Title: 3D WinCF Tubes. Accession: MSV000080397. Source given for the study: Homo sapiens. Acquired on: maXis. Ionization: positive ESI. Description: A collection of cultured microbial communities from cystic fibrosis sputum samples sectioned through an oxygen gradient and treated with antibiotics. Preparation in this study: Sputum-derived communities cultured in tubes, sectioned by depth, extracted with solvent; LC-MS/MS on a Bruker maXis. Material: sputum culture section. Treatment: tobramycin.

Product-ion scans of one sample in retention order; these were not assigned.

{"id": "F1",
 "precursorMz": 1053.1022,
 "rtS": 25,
 "mass": [922.0073,923.0060,129.0496,132.1013,133.0952,924.0209,367.1169,644.8188,190.0134,112.8949,116.0672],
 "intensity": [100.0,24.1,10.9,9.5,7.8,6.1,5.9,5.8,5.0,4.1,3.7]}

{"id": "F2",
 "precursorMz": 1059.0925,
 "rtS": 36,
 "mass": [138.0898,121.0637,922.0057,139.0932,923.0135,924.0139,122.0669,116.0681,267.0486,541.4034,103.0554,925.0054,220.0361],
 "intensity": [100.0,77.2,45.6,17.9,13.4,11.9,11.8,4.8,4.5,4.4,4.0,3.8,2.9]}

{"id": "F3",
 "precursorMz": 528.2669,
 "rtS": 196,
 "mass": [217.1179,86.0939,129.1051,97.0579,298.1515,120.0836,130.0478,113.0722,147.1062,132.9795,186.0853,256.1115,415.2121,449.1922,175.0807,199.1070,228.1271,320.1537],
 "intensity": [100.0,16.9,15.6,15.0,13.8,13.2,13.2,13.0,12.6,12.4,11.8,11.8,11.6,11.6,11.4,11.4,11.4,11.4]}

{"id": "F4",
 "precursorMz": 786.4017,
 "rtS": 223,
 "mass": [300.1569,510.2970,277.1177,301.1595,487.2647,203.1104,571.2341,115.0999,256.8309,380.1885,556.3129,605.6602,694.2137,325.1597,406.3566,233.1323,622.0654,496.2529],
 "intensity": [100.0,22.5,19.7,17.6,17.6,16.2,15.6,15.4,15.4,15.2,14.8,14.6,14.1,13.9,13.9,13.1,13.1,12.5]}

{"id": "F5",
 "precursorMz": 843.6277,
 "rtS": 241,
 "mass": [843.6176,717.7853,631.1113,706.9990,609.8695,742.1732,633.6407,425.1418,195.0747,134.9997,380.1689,302.1409,415.1389,826.4103,702.8559,586.2592,655.6503,706.2909],
 "intensity": [100.0,22.8,21.4,20.0,19.7,19.5,19.2,18.9,17.5,16.6,16.3,16.1,16.1,16.1,15.8,15.5,15.5,14.7]}

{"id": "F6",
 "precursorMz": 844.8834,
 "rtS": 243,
 "mass": [843.3780,843.1174,519.6147,840.5106,841.6113,843.2653,437.4645,837.6257,844.8717,718.8936,839.3641,839.1280,840.6489,722.4423,579.5018,205.0610,768.7146,828.9209],
 "intensity": [100.0,83.9,15.3,13.8,13.8,13.2,12.9,12.6,11.9,11.6,11.3,11.0,10.0,9.9,9.7,9.4,9.4,9.1]}

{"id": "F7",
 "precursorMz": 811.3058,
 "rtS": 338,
 "mass": [425.1346,427.1345,409.1663,426.1424,184.0677,425.1869,119.9986,577.0353,260.9344,256.0891,276.0266,633.1555,270.0061,757.1623,348.8838,410.1513,415.0458,502.8059],
 "intensity": [100.0,24.0,20.0,16.8,13.6,13.6,13.0,10.7,10.2,9.9,9.6,9.5,8.7,8.6,8.0,8.0,7.8,7.8]}

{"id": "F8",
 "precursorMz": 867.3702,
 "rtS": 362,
 "mass": [453.1688,454.1711,455.1688,456.1721,437.1924,457.1701,232.7802,693.0404],
 "intensity": [100.0,42.2,12.7,3.8,3.5,2.5,2.2,2.2]}

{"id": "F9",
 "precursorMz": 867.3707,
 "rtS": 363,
 "mass": [453.1684,454.1709,455.1685,456.1740],
 "intensity": [100.0,24.7,12.9,3.3]}

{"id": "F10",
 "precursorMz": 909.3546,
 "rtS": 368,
 "mass": [437.1934,499.1649,438.1975,495.1513,496.1552,500.1681,439.2021,498.1612,490.1327,497.1456,491.1359,437.2687,498.7707,251.1220,157.0800,268.1277,86.0606,629.5486],
 "intensity": [100.0,29.8,21.3,11.1,8.4,7.1,5.9,5.4,5.3,3.8,3.8,3.7,3.5,3.3,3.3,3.3,3.2,3.2]}

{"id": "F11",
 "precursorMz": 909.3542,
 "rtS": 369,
 "mass": [437.1933,438.1960,495.1528,499.1642,496.1562,492.1371,497.1446,490.1406,491.1328,337.2758,498.1600,453.1676,495.2213,416.2250,905.3505,494.3590,495.2699,482.3229],
 "intensity": [100.0,43.5,17.5,17.0,9.5,8.5,7.7,7.7,7.7,5.7,5.3,5.3,4.8,4.0,4.0,3.9,3.9,3.8]}

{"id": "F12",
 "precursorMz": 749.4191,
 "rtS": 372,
 "mass": [437.1931,438.1976,184.0742,439.1893,124.0918,176.0734,695.1663,429.0235,314.2126,419.1701,724.0292,693.2545,140.0652,415.1871,567.1875,384.9664,468.0063,640.9767],
 "intensity": [100.0,20.2,12.4,9.2,8.9,8.2,8.0,7.9,7.7,7.6,7.6,7.4,7.3,7.1,7.0,6.5,6.5,6.5]}

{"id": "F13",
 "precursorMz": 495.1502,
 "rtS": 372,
 "mass": [437.1958,438.1934,184.0746,123.8949,451.1698,185.0803,203.0252,302.0043,457.1429,125.1371,150.0695,455.1984,358.9957,83.0627,136.0757,84.0768,407.1860,278.2834],
 "intensity": [100.0,47.9,32.2,18.2,16.3,15.3,13.2,12.2,11.8,11.6,11.4,11.4,11.2,10.9,10.9,10.5,10.5,10.1]}

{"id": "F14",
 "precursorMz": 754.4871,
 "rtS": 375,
 "mass": [437.1950,438.1972,204.0860,119.0488,578.5163,184.0748,260.0648,280.8294,336.2169,420.3800,480.2514,512.9614,190.0543,339.1576,437.2420,186.0742,514.4527,198.9698],
 "intensity": [100.0,41.7,13.2,13.0,12.8,12.2,12.2,12.0,11.8,11.8,11.3,10.6,10.2,10.2,10.1,9.7,9.5,9.2]}

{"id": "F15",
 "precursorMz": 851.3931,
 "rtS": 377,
 "mass": [437.1920,807.9886,438.1946,439.2009,405.4066,207.1299,510.2091,713.1371,184.0678,522.1318,797.6849,575.5045,576.5188,796.4838,397.2942,422.2891,794.6056,794.5215],
 "intensity": [100.0,33.6,31.5,31.2,10.8,10.7,10.7,10.7,10.3,10.0,10.0,9.2,9.0,8.8,8.6,8.3,8.3,8.1]}

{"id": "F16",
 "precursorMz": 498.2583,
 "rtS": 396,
 "mass": [184.0735,185.9834,225.1432,185.0776,313.2770,120.9913,124.9980,104.1084,339.3002,154.0626,427.1727,98.9824,142.9451,392.0032,239.2357,264.2746,159.1069,145.0445],
 "intensity": [100.0,20.6,17.5,16.4,15.8,15.0,13.5,12.3,12.3,12.1,11.2,11.0,11.0,10.8,10.4,10.2,10.0,9.8]}

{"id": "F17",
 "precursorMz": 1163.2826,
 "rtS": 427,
 "mass": [242.2841,243.2850,800.6297,1089.4215,922.0071,518.3145,124.9969,272.7926,245.2875,599.2285,667.4653,712.0973,365.1344,140.0699,810.5937,478.1145,714.2791,343.2256],
 "intensity": [100.0,17.4,10.0,8.9,8.8,8.5,8.0,8.0,7.6,7.3,7.3,7.3,7.0,6.6,6.6,6.4,6.4,6.2]}

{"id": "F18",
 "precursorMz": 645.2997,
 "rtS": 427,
 "mass": [465.2342,286.9895,466.2352,242.8682,251.2290,341.3059,188.0397,184.9045,410.2159,287.9965,104.0049,300.8066,528.1816,253.2274,467.2410,491.1198,470.0381,247.0872],
 "intensity": [100.0,71.0,28.8,14.5,14.3,14.1,13.4,13.0,12.7,12.5,12.3,12.3,12.3,12.1,12.1,12.1,11.9,11.6]}

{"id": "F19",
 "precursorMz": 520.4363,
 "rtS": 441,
 "mass": [242.2840,184.0735,243.2858,124.9992,149.0248,183.9678,152.0043,296.9406,341.3024,210.9237,242.1037,244.0904,487.3167,171.0298,206.8584,256.2097,308.3347,140.0652],
 "intensity": [100.0,51.0,25.4,12.5,12.4,11.7,10.6,10.1,9.4,9.1,9.1,8.4,8.4,8.2,8.2,8.2,8.2,8.0]}

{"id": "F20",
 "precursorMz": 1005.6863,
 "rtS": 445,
 "mass": [524.3679,525.3700,546.3561,943.9792,487.2877,524.4830,725.5651,546.3112,184.0719,689.4390,551.2571,882.5157,104.1130,866.0992,465.2408,874.0032,750.2415,689.2720],
 "intensity": [100.0,41.5,31.3,20.8,18.5,14.7,14.5,14.0,13.4,13.2,11.9,11.5,11.3,11.3,10.6,10.6,10.4,10.2]}

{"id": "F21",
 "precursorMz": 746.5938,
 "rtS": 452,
 "mass": [184.0724,605.5497,602.5126,184.1025,606.5490,603.5355,403.0127,220.1452,361.2675,550.3192,185.0775,326.2820,285.1965,563.5575,519.3149,175.1434,183.2135,280.3163],
 "intensity": [100.0,83.7,39.6,28.4,23.8,20.7,16.7,15.4,15.4,15.0,14.8,14.5,14.3,14.1,13.9,13.2,12.8,12.8]}

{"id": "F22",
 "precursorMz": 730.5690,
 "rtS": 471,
 "mass": [184.0735,591.5826,337.2758,392.2947,339.2889,253.2970,727.5422,590.5499,313.2795,146.9806,141.1589,185.0856,363.9389,591.5385,125.0014,293.2185,640.0057,293.2696],
 "intensity": [100.0,20.0,16.5,15.3,13.6,12.3,11.9,11.3,10.9,10.6,10.4,9.9,9.9,9.9,9.7,9.6,9.6,9.2]}

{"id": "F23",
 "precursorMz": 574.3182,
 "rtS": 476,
 "mass": [119.0843,120.0879,171.0499,133.0630,236.1251,271.1364,117.0680,103.0498,129.0588,143.0904,304.9755,111.0434,119.0161,369.3362,208.1067,154.9447,391.2714,311.2596],
 "intensity": [100.0,62.5,37.7,20.3,18.6,18.0,17.2,14.5,14.5,14.5,14.1,13.9,13.9,13.7,13.5,13.2,12.8,12.6]}

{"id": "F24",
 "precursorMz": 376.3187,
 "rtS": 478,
 "mass": [169.0700,267.9421,326.3396,239.2019,178.0785,254.0791,160.1267,195.0884,133.1008,376.3179,161.0235,182.0855,374.3654,271.2026,269.2256,258.0393,361.1531,356.3151],
 "intensity": [100.0,98.4,89.1,87.5,82.8,82.8,81.2,81.2,79.7,78.1,76.6,76.6,73.4,71.9,64.1,53.1,51.6,46.9]}

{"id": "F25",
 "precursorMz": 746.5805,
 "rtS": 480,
 "mass": [184.0729,605.5520,606.5550,601.5123,185.0768,186.0752,602.5123,111.1146,309.2940,607.5579,744.5506,604.5398,267.3110,267.2623,334.1857,220.9570,566.4775,107.0845],
 "intensity": [100.0,33.2,17.7,11.9,10.5,9.3,7.0,7.0,6.9,6.9,6.3,5.9,5.7,5.6,5.6,5.4,5.4,5.3]}

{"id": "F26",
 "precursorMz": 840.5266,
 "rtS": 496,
 "mass": [184.0734,810.5997,208.0040,838.6750,600.4995,723.5427,185.0730,138.0516,144.9225,643.5325,86.0975,838.6522,840.5189,429.3406,666.4863,399.2348,602.4105,203.1895],
 "intensity": [100.0,13.9,13.7,12.3,11.8,11.5,11.2,11.0,11.0,11.0,10.7,10.7,10.7,10.1,10.1,9.1,9.0,8.7]}

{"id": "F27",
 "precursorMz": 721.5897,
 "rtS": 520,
 "mass": [184.0733,577.5209,666.4825,361.2745,542.4899,161.1320,320.6585,576.5089,578.5247,223.1700,485.4054,606.5465,137.1320,269.2486,663.9216,184.1053,376.3412,482.3239],
 "intensity": [100.0,16.0,13.5,10.4,5.9,5.7,5.7,5.5,5.5,5.4,5.2,5.2,4.9,4.9,4.9,4.8,4.8,4.8]}

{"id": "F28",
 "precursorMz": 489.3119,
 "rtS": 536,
 "mass": [489.3138,487.3582,167.0907,307.1105,102.0658,109.0975,210.1912,92.8716,135.1150,217.2056,261.2455,125.0702,145.0995,193.0833,487.2374,92.0478,162.0897,203.0986],
 "intensity": [100.0,17.7,14.5,13.3,11.4,11.4,11.4,10.7,10.7,10.7,10.7,10.4,10.4,10.4,9.9,9.7,9.7,9.7]}

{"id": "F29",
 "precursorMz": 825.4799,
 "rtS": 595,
 "mass": [184.0722,305.9812,825.4824,206.0540,104.1041,725.5447,303.9832,184.1120,141.1258,133.0892,306.9824,770.6051,608.5734,808.6121,255.2432,571.5181,620.5778,726.5573],
 "intensity": [100.0,95.0,30.5,22.9,19.1,19.1,15.6,14.5,14.1,13.9,13.9,12.8,12.5,12.5,12.3,11.7,11.5,11.3]}

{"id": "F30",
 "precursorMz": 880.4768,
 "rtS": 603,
 "mass": [305.9803,880.4777,780.5561,87.0463,306.0179,724.3182,116.9734,772.3392,184.0748,313.1002,444.2884,659.6208,667.4809,808.5635,207.9950,228.0397,288.1923,749.4880],
 "intensity": [100.0,86.9,29.3,26.7,22.2,21.6,21.0,20.5,18.2,18.2,17.9,17.9,17.6,17.6,17.3,17.0,17.0,16.8]}

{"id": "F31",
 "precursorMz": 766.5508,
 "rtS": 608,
 "mass": [184.0722,625.5231,627.5339,185.0753,628.5374,762.6008,758.5823,626.5214,623.4330,579.5361,629.5429,588.6911,563.3826,763.5906,466.3516,485.4311,764.5222,258.1700],
 "intensity": [100.0,61.9,30.3,29.7,27.7,22.7,19.3,18.9,15.9,14.6,14.6,14.4,14.2,14.2,13.6,13.6,13.3,13.1]}

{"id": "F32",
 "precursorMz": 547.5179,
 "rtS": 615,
 "mass": [210.1858,211.1891,227.2120,545.4183,228.2109,282.2736,295.1177,298.3433,521.1471,432.8117,123.0819,152.9125,149.1309,161.1346,95.0881,464.8381,292.1746,210.2343],
 "intensity": [100.0,40.3,21.9,14.9,11.3,11.1,10.3,10.3,9.5,9.3,9.0,8.8,8.7,8.7,8.5,8.5,8.3,8.0]}

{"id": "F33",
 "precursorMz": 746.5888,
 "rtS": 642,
 "mass": [184.0736,605.5477,606.5579,185.0768,604.5369,709.3762,603.5391,117.0911,744.5508,354.2690,101.0660,337.2802,186.0754,619.5430,684.4941,184.1105,104.1083,313.2828],
 "intensity": [100.0,41.0,15.7,14.0,11.9,11.0,10.9,10.7,10.1,10.0,9.5,9.5,9.3,9.1,9.0,8.8,8.7,8.7]}

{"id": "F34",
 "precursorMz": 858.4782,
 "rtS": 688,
 "mass": [427.2494,119.0832,428.2569,574.3032,413.2169,573.3123,271.1367,120.0881,841.4477,575.3057,414.2198,842.4625,176.1312,281.1472,187.1084,371.2367,349.1985,717.6183],
 "intensity": [100.0,96.1,50.0,42.5,42.2,40.3,36.7,33.4,33.4,30.8,28.2,26.6,25.7,24.0,23.4,23.4,22.7,21.8]}

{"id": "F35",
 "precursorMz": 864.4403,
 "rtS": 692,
 "mass": [864.4379,119.0834,429.2524,120.0902,430.2499,415.2239,427.2505,295.2748,129.0521,237.1128,233.9127,428.2508,85.0969,288.0034,460.1996,599.5062,91.0531,145.0302],
 "intensity": [100.0,36.2,25.5,20.1,17.3,14.3,11.9,11.5,11.2,11.2,11.0,10.7,10.5,10.5,10.5,10.4,9.9,9.7]}

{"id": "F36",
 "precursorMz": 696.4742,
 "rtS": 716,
 "mass": [623.3818,567.3233,511.2583,624.3908,694.6301,455.1985,645.3705,149.0928,512.2662,358.2351,567.4102,625.3925,511.3774,270.1037,101.0681,110.0694,369.3476,287.2649],
 "intensity": [100.0,62.6,50.3,48.4,37.6,29.2,28.1,20.7,20.1,19.4,17.7,16.6,15.6,15.3,14.3,14.3,14.3,13.4]}

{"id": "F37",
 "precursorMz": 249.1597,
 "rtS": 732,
 "mass": [124.0852,83.0591,149.1188,190.0980,126.0482,126.0728,247.2185,149.0896,53.8992,105.0415,108.0661,125.0681,159.1171,134.0980,188.0862,131.0629,189.0826,215.0636],
 "intensity": [100.0,15.5,12.7,12.4,11.6,11.4,11.4,10.8,10.6,10.2,10.0,10.0,9.6,9.4,9.4,9.0,8.8,8.2]}

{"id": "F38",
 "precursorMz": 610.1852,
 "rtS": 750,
 "mass": [355.0701,299.0631,285.0103,239.0969,286.0143,356.0742,300.0637,149.0472,344.9792,240.0993,221.0822,419.0013,345.9839,267.0012,357.0689,221.1397,415.0410,301.0586],
 "intensity": [100.0,46.1,45.5,40.5,38.6,38.1,27.0,26.7,26.7,25.7,20.7,20.7,18.8,17.7,17.4,15.3,13.2,13.0]}

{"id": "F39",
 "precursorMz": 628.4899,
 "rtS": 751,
 "mass": [560.4993,561.5034,139.0743,562.5101,560.5625,311.2670,131.0357,257.0857,625.5753,626.5800,230.1491,253.1391,158.1258,270.2249,313.3432,386.3761,576.5339,608.5790],
 "intensity": [100.0,63.9,13.5,10.4,9.7,9.0,7.9,7.9,7.9,7.9,7.7,7.3,7.0,7.0,7.0,7.0,7.0,7.0]}

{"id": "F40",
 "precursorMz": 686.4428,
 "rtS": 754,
 "mass": [560.5020,561.5038,562.5070,221.1485,686.4512,137.1329,455.5040,487.2819,642.5282,549.2477,551.0242,560.6126,575.4890,288.9421,249.1383,216.9276,355.0670,151.1454],
 "intensity": [100.0,70.3,16.2,14.8,14.6,12.1,11.6,11.2,11.2,11.0,10.8,10.8,10.6,10.2,10.0,9.8,9.8,9.6]}

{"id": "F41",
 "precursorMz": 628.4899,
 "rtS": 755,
 "mass": [560.5005,561.5058,562.5151,563.5181,451.3770,90.9792,561.5953,397.2200,96.0869,386.3723,573.3977,143.1048,364.0797,626.6000,487.5542,325.0198,496.8817,560.1753],
 "intensity": [100.0,24.6,15.4,8.5,8.3,5.8,5.3,5.1,5.0,4.7,4.7,4.6,4.4,4.3,4.2,4.2,4.2,4.2]}

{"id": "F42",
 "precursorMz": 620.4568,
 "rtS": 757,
 "mass": [560.5052,561.5038,483.2704,109.0063,561.5916,562.5016,567.3156,125.0703,191.1437,80.9618,226.2122,617.5842,529.5211,281.2891,551.4578,220.1541,167.1062,221.1197],
 "intensity": [100.0,70.6,14.5,14.1,14.1,13.5,13.5,12.8,12.6,12.4,12.4,12.4,12.2,12.0,11.8,11.4,10.4,9.7]}

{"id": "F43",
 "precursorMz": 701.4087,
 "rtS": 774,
 "mass": [184.0736,701.4023,229.1456,98.9825,163.8177,185.1261,560.5084,124.9984,554.0326,561.5370,162.9944,337.2831,444.3383,699.6039,165.1230,284.9985,183.1381,640.5336],
 "intensity": [100.0,22.5,11.0,10.4,9.5,9.2,9.0,8.7,8.7,8.7,8.6,8.3,8.1,8.1,8.0,8.0,7.8,7.8]}

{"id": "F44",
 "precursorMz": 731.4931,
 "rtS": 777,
 "mass": [687.4431,686.4400,688.4418,87.0408,689.4453,685.4409,617.5017,687.5078,240.0297,686.5337,591.5328,201.0502,687.1730,690.6822,219.1261,447.9034,111.1147,662.9796],
 "intensity": [100.0,98.5,40.5,8.7,8.0,7.7,7.6,6.3,5.8,5.5,5.4,5.1,4.8,4.7,4.6,4.5,4.4,4.4]}

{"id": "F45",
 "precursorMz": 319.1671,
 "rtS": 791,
 "mass": [319.1666,213.1147,237.1193,260.1092,236.1532,196.0862,107.0622,214.1202,229.1725,124.0872,263.1219,191.1544,277.1434,106.9652,212.1072,214.0954,304.1445,134.9994],
 "intensity": [100.0,31.5,26.0,16.2,16.0,15.1,14.4,14.2,14.2,14.0,13.7,13.1,13.1,12.2,12.2,12.0,12.0,11.7]}
